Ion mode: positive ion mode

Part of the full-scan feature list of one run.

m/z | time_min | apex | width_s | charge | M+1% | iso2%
126.971 | 17.86 | 1.2e2 | 11 | - | - | -
149.991 | 17.86 | 1.2e2 | 9 | - | - | -
179.994 | 17.86 | 4.6e1 | 3 | - | - | -
151.982 | 17.86 | 3.6e1 | 4 | - | - | -
165.986 | 17.86 | 3.3e1 | 3 | - | - | -
211.433 | 17.86 | 3.0e1 | 5 | - | - | -
124.961 | 17.87 | 9.1e1 | 6 | - | - | -
149.027 | 17.87 | 3.2e1 | 12 | - | - | -
110.952 | 17.89 | 6.6e1 | 5 | - | - | -
281.857 | 17.89 | 5.7e1 | 6 | - | - | -
158.006 | 17.89 | 5.4e1 | 10 | - | - | -
283.863 | 17.89 | 3.5e1 | 2 | - | - | -
292.873 | 17.89 | 3.1e1 | 6 | - | - | -
149.027 | 17.89 | 3.2e1 | 12 | - | - | -
110.956 | 17.90 | 4.6e1 | 7 | - | - | -
119.963 | 17.90 | 3.9e1 | 5 | - | - | -
242.889 | 17.90 | 3.8e1 | 4 | - | - | -
225.886 | 17.92 | 5.6e1 | 8 | - | - | -
271.890 | 17.93 | 6.7e1 | 11 | - | - | -
252.975 | 17.93 | 4.7e1 | 3 | - | - | -
289.886 | 17.94 | 7.6e1 | 9 | 1 | 31 | -
241.887 | 17.94 | 6.5e1 | 4 | - | - | -
245.862 | 17.94 | 5.3e1 | 5 | - | - | -
226.892 | 17.94 | 3.2e1 | 5 | - | - | -
147.937 | 17.94 | 9.5e1 | 17 | - | - | -
272.887 | 17.94 | 5.8e1 | 8 | - | - | -
247.866 | 17.94 | 5.1e1 | 4 | - | - | -
131.977 | 17.94 | 4.9e1 | 5 | - | - | -
365.791 | 17.94 | 4.4e1 | 10 | - | - | -
308.887 | 17.94 | 3.2e1 | 5 | - | - | -
277.864 | 17.95 | 6.2e1 | 7 | - | - | -
122.968 | 17.95 | 4.8e1 | 8 | - | - | -
263.872 | 17.96 | 1.1e2 | 5 | - | - | -
110.019 | 17.96 | 1.0e2 | 10 | - | - | -
177.058 | 17.96 | 4.3e1 | 10 | - | - | -
122.967 | 17.96 | 3.9e1 | 9 | - | - | -
487.732 | 17.96 | 3.7e1 | 3 | - | - | -
485.727 | 17.96 | 3.1e1 | 4 | - | - | -
304.887 | 17.97 | 9.3e1 | 8 | - | - | -
276.895 | 17.97 | 3.4e1 | 4 | - | - | -
